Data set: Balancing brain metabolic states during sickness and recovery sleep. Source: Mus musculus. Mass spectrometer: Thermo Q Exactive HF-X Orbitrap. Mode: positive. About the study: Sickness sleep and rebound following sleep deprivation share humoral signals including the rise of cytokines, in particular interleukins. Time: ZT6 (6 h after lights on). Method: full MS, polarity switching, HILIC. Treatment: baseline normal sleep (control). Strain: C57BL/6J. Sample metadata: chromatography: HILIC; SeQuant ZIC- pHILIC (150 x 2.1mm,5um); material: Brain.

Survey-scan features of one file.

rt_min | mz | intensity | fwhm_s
18.14 | 347.076 | 1.1e5 | 71
18.16 | 214.099 | 4.3e5 | 105
18.18 | 352.917 | 1.9e5 | 28
18.20 | 176.967 | 7.0e5 | 36
18.20 | 212.089 | 5.0e5 | 27
18.20 | 176.989 | 3.8e5 | 12
18.20 | 193.993 | 2.4e5 | 10
18.22 | 176.990 | 5.8e5 | 16
18.22 | 95.997 | 1.6e5 | 29
18.22 | 553.845 | 1.6e5 | 131
18.22 | 125.107 | 1.1e5 | 78
18.24 | 98.984 | 1.2e6 | 15
18.25 | 212.071 | 3.5e5 | 74
18.25 | 176.984 | 1.5e5 | 28
18.29 | 171.113 | 2.8e6 | 53
18.29 | 124.087 | 7.5e5 | 9
18.29 | 213.095 | 3.7e5 | 159
18.29 | 195.088 | 3.7e5 | 193
18.31 | 104.107 | 1.9e5 | 10
18.33 | 132.102 | 2.2e6 | 21
18.35 | 352.947 | 4.0e5 | 32
18.35 | 176.978 | 2.8e5 | 16
18.35 | 212.104 | 1.4e5 | 16
18.37 | 176.975 | 7.3e5 | 45
18.37 | 212.100 | 4.8e5 | 39
18.42 | 194.995 | 1.4e5 | 174
18.44 | 193.992 | 2.7e5 | 16
18.46 | 143.107 | 1.4e6 | 25
18.46 | 124.087 | 6.9e5 | 28
18.46 | 212.089 | 4.9e5 | 38
18.46 | 99.080 | 1.8e5 | 85
18.48 | 124.097 | 2.4e6 | 18
18.48 | 98.984 | 1.2e6 | 14
18.48 | 137.025 | 1.2e5 | 101
18.48 | 176.092 | 1.2e5 | 165
18.52 | 750.803 | 1.5e5 | 18
18.55 | 113.060 | 3.8e5 | 184
18.57 | 374.904 | 3.1e5 | 157
18.57 | 257.977 | 2.9e5 | 128
18.57 | 194.005 | 1.2e5 | 53
18.59 | 171.113 | 3.1e6 | 14
18.59 | 122.081 | 3.0e6 | 21
18.59 | 239.139 | 3.0e6 | 73
18.59 | 124.097 | 2.9e6 | 10
18.59 | 132.102 | 2.6e6 | 7
18.59 | 214.091 | 2.5e6 | 189
18.59 | 86.060 | 1.1e6 | 276
18.59 | 176.967 | 6.0e5 | 14
18.59 | 176.977 | 3.4e5 | 26
18.59 | 99.044 | 2.2e5 | 96
18.59 | 87.044 | 1.9e5 | 21
18.59 | 120.065 | 1.1e5 | 62
18.59 | 129.102 | 1.1e5 | 33
18.61 | 212.089 | 4.0e5 | 23
18.61 | 194.020 | 2.2e5 | 111
18.61 | 83.049 | 1.1e5 | 74
18.63 | 176.990 | 5.5e5 | 38
18.63 | 193.993 | 2.5e5 | 26
18.65 | 136.022 | 1.5e6 | 40
18.65 | 195.101 | 2.6e5 | 249
18.65 | 352.990 | 2.2e5 | 51
18.65 | 212.105 | 1.2e5 | 11
18.71 | 193.977 | 2.1e5 | 147
18.72 | 176.976 | 7.3e5 | 53
18.72 | 352.947 | 3.6e5 | 36
18.72 | 194.003 | 2.8e5 | 64
18.72 | 215.094 | 2.3e5 | 42
18.74 | 132.102 | 2.1e6 | 18
18.74 | 410.946 | 1.9e5 | 89
18.76 | 770.777 | 1.2e5 | 21
18.78 | 176.967 | 6.3e5 | 27
18.80 | 352.924 | 3.7e5 | 28
18.80 | 125.100 | 1.6e5 | 67
18.82 | 728.822 | 6.9e5 | 90
18.82 | 352.922 | 3.6e5 | 34
18.82 | 125.060 | 1.4e5 | 37
18.82 | 83.085 | 1.3e5 | 76
18.82 | 176.980 | 1.2e5 | 14
18.84 | 235.966 | 1.6e6 | 99
18.84 | 176.952 | 5.6e5 | 38
18.84 | 212.089 | 4.2e5 | 32
18.84 | 236.950 | 2.1e5 | 56
18.84 | 147.113 | 1.3e5 | 37
18.84 | 84.044 | 1.3e5 | 37
18.86 | 552.857 | 1.5e6 | 107
18.86 | 176.990 | 5.4e5 | 18
18.86 | 176.967 | 5.3e5 | 27
18.86 | 212.119 | 3.5e5 | 103
18.86 | 392.915 | 2.0e5 | 37
18.86 | 171.101 | 1.9e5 | 40
18.86 | 144.110 | 1.6e5 | 53
18.87 | 98.984 | 1.1e6 | 20
18.87 | 252.993 | 1.6e5 | 62
18.89 | 176.951 | 3.9e5 | 34
18.89 | 102.055 | 1.2e5 | 53
18.89 | 176.983 | 1.2e5 | 11
18.89 | 143.070 | 1.1e5 | 16
18.89 | 114.055 | 1.1e5 | 139
18.91 | 176.953 | 4.6e5 | 26
18.91 | 393.919 | 4.4e5 | 95
18.91 | 904.784 | 3.3e5 | 40
18.91 | 160.133 | 2.0e5 | 83
18.91 | 393.907 | 1.8e5 | 140
18.91 | 726.831 | 1.6e5 | 30
18.93 | 194.003 | 2.4e5 | 15
18.93 | 174.149 | 1.6e5 | 142
18.95 | 259.966 | 6.8e5 | 139
18.95 | 574.839 | 2.8e5 | 84
18.95 | 176.979 | 1.5e5 | 29
18.97 | 124.087 | 5.6e5 | 7
18.97 | 212.101 | 4.3e5 | 26
18.97 | 352.948 | 3.0e5 | 11
18.97 | 193.994 | 1.9e5 | 9
18.99 | 376.893 | 1.2e6 | 105
18.99 | 394.891 | 9.0e5 | 172
18.99 | 176.990 | 4.3e5 | 17
18.99 | 126.055 | 2.9e5 | 251
18.99 | 596.851 | 1.3e5 | 108
18.99 | 232.191 | 1.3e5 | 48
18.99 | 396.886 | 1.2e5 | 44
19.01 | 135.102 | 2.5e6 | 46
19.01 | 411.917 | 4.3e5 | 173
19.02 | 296.917 | 1.5e5 | 22
19.04 | 171.113 | 3.1e6 | 80
19.04 | 217.107 | 2.6e6 | 16
19.04 | 168.069 | 1.8e5 | 97
19.06 | 124.097 | 2.6e6 | 104
19.06 | 119.040 | 4.9e5 | 30
19.06 | 257.948 | 1.5e5 | 22
19.08 | 398.875 | 3.2e5 | 24
19.08 | 212.103 | 2.0e5 | 33
19.08 | 176.055 | 1.2e5 | 40
19.10 | 143.040 | 4.8e5 | 52
19.10 | 396.899 | 4.4e5 | 22
19.10 | 253.964 | 3.8e5 | 44
19.10 | 120.024 | 1.3e5 | 28
19.12 | 123.040 | 2.7e5 | 60
19.12 | 197.017 | 2.1e5 | 23
19.12 | 418.880 | 1.2e5 | 15
19.14 | 220.935 | 8.1e5 | 21
19.14 | 416.873 | 4.0e5 | 22
19.14 | 156.991 | 1.4e5 | 84
19.14 | 420.857 | 1.4e5 | 16
19.14 | 596.808 | 1.4e5 | 18
19.16 | 223.064 | 9.4e5 | 15
19.18 | 219.994 | 2.4e5 | 55
19.18 | 198.001 | 1.4e5 | 26
19.22 | 414.887 | 1.4e5 | 18
19.23 | 276.930 | 6.1e5 | 25
19.23 | 236.938 | 6.0e5 | 39
19.23 | 258.920 | 2.0e5 | 21
19.23 | 224.063 | 1.4e5 | 14
19.23 | 454.858 | 1.4e5 | 13
19.23 | 434.883 | 1.3e5 | 21
19.25 | 374.894 | 3.3e5 | 19
19.25 | 392.905 | 1.1e5 | 17
19.25 | 399.250 | 1.1e5 | 13
19.27 | 132.102 | 3.0e6 | 40
19.27 | 234.185 | 6.6e5 | 14
19.27 | 201.148 | 3.6e5 | 15
19.27 | 271.975 | 3.1e5 | 38
19.27 | 310.201 | 2.6e5 | 14
19.27 | 365.207 | 2.4e5 | 17
19.27 | 410.041 | 1.9e5 | 21
19.27 | 438.855 | 1.8e5 | 18
19.27 | 290.269 | 1.8e5 | 9
19.27 | 298.912 | 1.6e5 | 23
19.27 | 236.909 | 1.4e5 | 19
19.27 | 242.917 | 1.4e5 | 17
19.27 | 214.180 | 1.2e5 | 15
19.27 | 175.108 | 1.2e5 | 21
19.27 | 212.085 | 1.2e5 | 15
19.29 | 254.948 | 8.4e5 | 39
19.29 | 230.248 | 1.7e5 | 11
19.29 | 147.080 | 1.6e5 | 22
19.29 | 396.876 | 1.2e5 | 17
19.29 | 336.180 | 1.2e5 | 13
19.29 | 318.300 | 1.2e5 | 11
19.31 | 217.107 | 2.5e6 | 66
19.31 | 161.096 | 6.9e5 | 16
19.31 | 680.479 | 4.9e5 | 8
19.31 | 447.346 | 3.1e5 | 11
19.31 | 229.180 | 2.8e5 | 10
19.31 | 107.049 | 1.9e5 | 13
19.31 | 209.154 | 1.8e5 | 11
19.31 | 238.180 | 1.8e5 | 11
19.31 | 211.169 | 1.8e5 | 21
19.31 | 258.279 | 1.5e5 | 10
19.31 | 278.211 | 1.4e5 | 8
19.31 | 406.222 | 1.4e5 | 15
19.31 | 313.191 | 1.4e5 | 13
19.31 | 295.172 | 1.4e5 | 10
19.31 | 801.552 | 1.3e5 | 10
19.31 | 98.060 | 1.3e5 | 16
19.31 | 200.164 | 1.3e5 | 17
19.31 | 191.179 | 1.2e5 | 17
19.31 | 209.165 | 1.1e5 | 11
19.31 | 137.132 | 1.1e5 | 29
19.31 | 390.321 | 1.1e5 | 11
19.33 | 663.453 | 1.6e6 | 8
